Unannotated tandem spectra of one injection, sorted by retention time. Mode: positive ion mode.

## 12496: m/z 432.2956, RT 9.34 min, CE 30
(88.1119,1.00)
(162.8125,0.48)
(302.7838,0.48)
(376.6611,0.51)
(377.1865,0.42)

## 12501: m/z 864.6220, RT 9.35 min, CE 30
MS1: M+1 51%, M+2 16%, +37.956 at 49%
(184.0731,1.00)
(806.5637,0.05)

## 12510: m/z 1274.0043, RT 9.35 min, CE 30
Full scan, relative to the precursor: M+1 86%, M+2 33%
(184.0729,1.00)
(294.2178,0.09)
(378.6508,0.11)
(409.0995,0.09)
(1247.5170,0.10)

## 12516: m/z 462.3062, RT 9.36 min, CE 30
(60.2013,0.87)
(68.2768,0.85)
(70.3780,0.85)
(98.5168,0.88)
(132.8730,0.94)
(253.7038,1.00)
(258.9797,0.94)
(300.6933,0.93)

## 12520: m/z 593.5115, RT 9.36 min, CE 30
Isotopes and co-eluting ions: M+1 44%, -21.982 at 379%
(118.3275,0.15)
(264.8117,0.17)
(268.4410,0.18)
(372.5073,0.17)
(453.3829,0.16)
(593.5142,1.00)

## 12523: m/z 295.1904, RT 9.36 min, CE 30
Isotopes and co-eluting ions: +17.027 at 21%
(67.1827,0.84)
(116.7555,1.00)
(127.6510,0.96)
(128.6396,0.90)
(129.5195,0.86)
(241.7319,0.88)

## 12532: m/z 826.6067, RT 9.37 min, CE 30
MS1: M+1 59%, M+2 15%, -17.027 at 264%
(184.0733,1.00)
(768.5537,0.06)

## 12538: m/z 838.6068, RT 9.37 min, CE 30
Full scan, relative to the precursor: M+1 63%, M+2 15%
(107.1269,0.03)
(184.0732,1.00)
(520.9286,0.03)
(780.5553,0.04)

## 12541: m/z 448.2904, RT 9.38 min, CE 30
(67.4202,0.31)
(88.1120,1.00)
(269.4919,0.31)
(392.0990,0.30)
(403.2541,0.31)

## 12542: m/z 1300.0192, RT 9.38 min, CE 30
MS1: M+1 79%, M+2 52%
(184.0733,1.00)
(248.9229,0.21)
(367.7635,0.23)
(568.2090,0.24)
(728.8596,0.26)

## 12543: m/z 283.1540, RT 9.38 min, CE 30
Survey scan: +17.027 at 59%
(62.8548,0.84)
(105.9583,1.00)

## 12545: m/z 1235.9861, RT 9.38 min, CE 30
(184.0728,1.00)
(199.7790,0.13)
(448.8842,0.13)
(1154.1644,0.16)

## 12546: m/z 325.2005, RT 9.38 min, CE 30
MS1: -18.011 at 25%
(51.2850,0.92)
(52.6444,1.00)
(61.8535,0.84)
(83.0278,0.91)
(92.1276,0.87)
(123.0804,0.91)

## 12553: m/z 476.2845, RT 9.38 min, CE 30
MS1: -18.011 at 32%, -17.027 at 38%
(88.1119,1.00)
(287.3012,0.53)
(321.7136,0.74)
(338.3776,0.56)

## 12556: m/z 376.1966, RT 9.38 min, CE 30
(65.9916,1.00)
(87.9691,0.93)
(88.1125,1.00)
(160.0719,0.88)

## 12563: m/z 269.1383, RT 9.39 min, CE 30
(117.9977,1.00)
(160.0255,0.96)

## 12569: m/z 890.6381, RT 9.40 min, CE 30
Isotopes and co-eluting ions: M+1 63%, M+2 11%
(184.0730,1.00)
(348.4305,0.04)
(381.2545,0.04)
(411.0845,0.04)

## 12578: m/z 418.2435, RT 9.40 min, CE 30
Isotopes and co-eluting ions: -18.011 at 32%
(53.1927,0.91)
(58.7537,0.98)
(75.1610,0.99)
(83.7779,0.94)
(88.0808,0.96)
(193.1171,1.00)
(237.2446,0.98)
(240.6981,0.88)
(259.3363,0.93)

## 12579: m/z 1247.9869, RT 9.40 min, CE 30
(157.7345,0.30)
(168.4501,0.30)
(184.0734,1.00)
(186.8835,0.27)
(368.5076,0.39)
(448.5542,0.32)

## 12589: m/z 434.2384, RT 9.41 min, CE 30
(55.4052,0.91)
(65.0560,0.94)
(81.8226,0.84)
(112.6207,0.90)
(269.6859,0.99)
(283.9207,1.00)
(374.6743,0.91)

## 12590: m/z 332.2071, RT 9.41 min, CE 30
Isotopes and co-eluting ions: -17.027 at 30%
(58.9410,0.90)
(66.3869,1.00)
(88.1126,0.83)
(160.9704,0.92)
(180.4754,0.84)

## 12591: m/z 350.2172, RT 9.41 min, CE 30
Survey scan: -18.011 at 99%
(55.8771,0.77)
(70.8352,0.78)
(83.5660,1.00)
(87.6398,0.88)
(118.8730,0.89)
(138.5652,0.71)
(304.4498,0.94)

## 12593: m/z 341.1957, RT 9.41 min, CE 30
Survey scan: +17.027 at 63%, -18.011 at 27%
(50.2952,1.00)
(50.3320,0.69)
(87.2453,0.69)
(100.0764,0.67)
(111.5232,0.74)
(145.9920,0.66)
(176.2036,0.82)
(246.3534,0.69)

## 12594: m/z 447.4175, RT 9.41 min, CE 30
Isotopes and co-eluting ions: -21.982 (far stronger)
(113.0768,0.57)
(134.0521,0.63)
(409.4366,0.77)
(447.4200,1.00)

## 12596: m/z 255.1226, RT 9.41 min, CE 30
(53.5452,0.91)
(54.4144,1.00)
(56.6661,0.76)
(60.4471,0.82)
(117.7031,0.86)

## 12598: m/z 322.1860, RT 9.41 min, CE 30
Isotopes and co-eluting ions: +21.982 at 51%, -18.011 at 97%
(96.1642,0.90)
(288.7318,0.99)
(290.1414,1.00)

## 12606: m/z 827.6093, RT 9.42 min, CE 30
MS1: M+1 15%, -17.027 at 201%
(95.0857,0.03)
(146.9817,0.49)
(184.0733,0.23)
(185.0755,0.02)
(339.2908,0.06)
(487.2227,0.03)
(623.5019,0.09)
(645.4852,1.00)
(769.4740,0.26)

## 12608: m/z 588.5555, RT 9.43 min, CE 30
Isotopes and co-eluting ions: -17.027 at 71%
(69.8877,1.00)
(85.0748,0.87)
(163.8450,0.83)
(173.0811,0.91)
(245.0145,0.87)

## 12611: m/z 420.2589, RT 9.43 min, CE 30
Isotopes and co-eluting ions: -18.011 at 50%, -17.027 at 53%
(52.5874,0.87)
(97.3817,1.00)
(166.5218,0.93)
(173.8092,0.93)

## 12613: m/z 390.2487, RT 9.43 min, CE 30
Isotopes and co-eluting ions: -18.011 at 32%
(109.1010,0.14)
(110.8807,0.12)
(117.9467,0.17)
(123.1293,0.14)
(149.0229,1.00)

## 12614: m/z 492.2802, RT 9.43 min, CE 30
(71.0548,0.81)
(172.1698,0.92)
(332.8001,0.85)
(332.9659,1.00)
(398.6775,0.95)

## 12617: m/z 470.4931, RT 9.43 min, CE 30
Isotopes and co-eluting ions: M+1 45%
(74.4897,0.82)
(98.3028,0.89)
(101.1829,0.81)
(122.8865,0.95)
(123.0783,0.85)
(143.2406,1.00)
(326.6180,0.87)
(349.6827,0.84)

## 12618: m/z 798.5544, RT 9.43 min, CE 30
(86.0964,0.14)
(106.0351,0.06)
(146.9821,0.13)
(184.0729,1.00)
(185.0776,0.07)
(186.0788,0.07)
(264.8479,0.07)
(607.4768,0.09)
(645.4891,0.10)

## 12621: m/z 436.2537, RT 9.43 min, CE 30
(52.8400,0.80)
(60.8776,0.74)
(268.8063,1.00)
(301.0250,0.74)

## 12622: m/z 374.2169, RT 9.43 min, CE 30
(61.1193,1.00)
(94.7337,0.81)
(140.8609,0.93)
(166.7080,0.99)
(304.1656,1.00)

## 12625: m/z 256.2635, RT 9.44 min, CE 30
(82.6731,0.18)
(97.2315,0.17)
(148.5399,0.18)
(154.9167,0.18)
(203.7804,0.18)
(252.5669,0.24)
(256.2628,1.00)

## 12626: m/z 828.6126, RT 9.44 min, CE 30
(146.9817,0.57)
(184.0735,0.03)
(339.2891,0.05)
(487.2229,0.04)
(623.5042,0.08)
(645.4852,1.00)
(646.4885,0.16)
(769.4768,0.27)
(770.4819,0.04)

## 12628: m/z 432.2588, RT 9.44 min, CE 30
(51.7586,1.00)
(55.8573,0.89)
(143.5112,0.92)
(269.3694,0.84)
(336.5260,0.94)

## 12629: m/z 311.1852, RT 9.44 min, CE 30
(81.6619,0.99)
(123.0801,1.00)
(156.0244,0.93)
(253.6763,0.98)

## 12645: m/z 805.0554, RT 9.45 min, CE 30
(86.0962,0.06)
(146.9814,0.04)
(184.0732,1.00)
(621.4789,0.02)

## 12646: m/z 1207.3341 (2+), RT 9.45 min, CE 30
(184.0737,1.00)
(504.3430,0.12)
(524.3149,0.15)
(645.4871,0.22)
(769.4715,0.17)
(802.5473,0.15)
(806.5769,0.13)
(879.3403,0.10)

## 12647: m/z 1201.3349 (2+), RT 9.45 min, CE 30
(184.0733,1.00)
(573.4466,0.12)
(581.3248,0.11)
(645.4846,0.14)
(715.1783,0.12)
(828.5469,0.24)

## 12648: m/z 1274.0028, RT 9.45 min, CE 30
(184.0729,1.00)
(196.3300,0.60)
(327.7691,0.57)
(675.1910,0.63)

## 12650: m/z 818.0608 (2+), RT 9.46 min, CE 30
(184.0732,1.00)
(185.0764,0.03)
(524.3140,0.06)
(623.5051,0.03)
(645.4849,0.11)
(646.4912,0.05)
(769.4805,0.04)
(770.4769,0.03)
(828.5503,0.04)
(829.5458,0.03)

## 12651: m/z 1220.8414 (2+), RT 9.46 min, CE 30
(184.0732,1.00)
(524.3125,0.12)
(525.3201,0.07)
(645.4873,0.31)
(646.4898,0.10)
(769.4783,0.20)
(770.4880,0.07)
(806.5726,0.18)
(828.5471,0.26)
(829.5574,0.13)

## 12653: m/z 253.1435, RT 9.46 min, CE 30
(67.0324,0.82)
(68.5919,0.95)
(102.4024,1.00)
(128.3283,0.79)
(199.6600,0.83)
(201.7081,0.91)
(214.9509,0.88)

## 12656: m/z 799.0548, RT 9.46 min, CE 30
(86.0968,0.08)
(88.0315,0.08)
(146.9826,0.11)
(184.0733,1.00)
(185.0771,0.10)
(607.4717,0.12)
(645.4865,0.10)

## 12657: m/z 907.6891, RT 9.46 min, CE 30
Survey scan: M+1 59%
(184.0732,1.00)
(282.1407,0.55)
(299.7206,0.47)
(456.8234,0.54)

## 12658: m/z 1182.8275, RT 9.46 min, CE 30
(128.7005,0.46)
(184.0737,1.00)
(193.3361,0.45)
(1053.7140,0.50)
(1161.2639,0.52)

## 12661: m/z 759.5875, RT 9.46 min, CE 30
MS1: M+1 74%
(184.0733,1.00)
(185.0765,0.30)
(186.0778,0.25)
(570.5474,0.12)

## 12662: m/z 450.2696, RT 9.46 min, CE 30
(70.9850,0.73)
(75.0189,0.74)
(139.1313,1.00)
(284.0538,0.80)
(418.2458,0.75)
(418.3629,0.73)

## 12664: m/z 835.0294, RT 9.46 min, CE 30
(109.9239,0.02)
(114.1306,0.02)
(124.9995,0.04)
(184.0731,1.00)
(185.0768,0.21)
(186.0783,0.09)
(504.2464,0.02)
(504.3434,0.07)
(524.3154,0.09)
(650.8561,0.02)

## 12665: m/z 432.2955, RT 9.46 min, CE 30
(55.9908,1.00)
(111.1037,0.80)
(130.1127,0.80)
(411.7158,0.86)

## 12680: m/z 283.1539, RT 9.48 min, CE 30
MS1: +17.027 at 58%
(66.0233,0.92)
(69.4721,0.93)
(72.4222,0.99)
(128.8670,0.92)
(151.9230,1.00)

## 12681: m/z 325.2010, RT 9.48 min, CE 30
(65.5749,0.74)
(66.4061,0.77)
(97.3122,0.82)
(98.6602,0.88)
(136.1152,0.95)
(320.6461,1.00)

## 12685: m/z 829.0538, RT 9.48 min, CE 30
(95.0855,0.03)
(146.9816,0.73)
(339.2891,0.07)
(487.2219,0.05)
(623.5029,0.10)
(624.5060,0.04)
(645.4848,1.00)
(646.4886,0.45)
(769.4771,0.27)
(770.4794,0.14)

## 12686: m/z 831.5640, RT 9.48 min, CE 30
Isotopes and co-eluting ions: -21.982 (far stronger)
(146.9818,0.09)
(168.0662,0.02)
(184.0731,1.00)
(647.4938,0.08)
(648.4933,0.10)
(743.0519,0.03)

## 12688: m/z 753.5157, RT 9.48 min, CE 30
(160.3199,0.83)
(223.4335,1.00)
(248.9132,0.99)
(612.5032,0.91)

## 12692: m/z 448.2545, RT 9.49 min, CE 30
(55.0667,0.78)
(56.9324,0.83)
(239.0707,1.00)
(292.8152,0.75)
(314.6785,0.67)
(343.0039,0.75)

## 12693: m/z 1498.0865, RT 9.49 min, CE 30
(156.8660,0.14)
(184.0728,1.00)
(979.5044,0.13)
(1233.3584,0.14)

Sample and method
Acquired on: Thermo Orbitrap ID-X Tribrid
Study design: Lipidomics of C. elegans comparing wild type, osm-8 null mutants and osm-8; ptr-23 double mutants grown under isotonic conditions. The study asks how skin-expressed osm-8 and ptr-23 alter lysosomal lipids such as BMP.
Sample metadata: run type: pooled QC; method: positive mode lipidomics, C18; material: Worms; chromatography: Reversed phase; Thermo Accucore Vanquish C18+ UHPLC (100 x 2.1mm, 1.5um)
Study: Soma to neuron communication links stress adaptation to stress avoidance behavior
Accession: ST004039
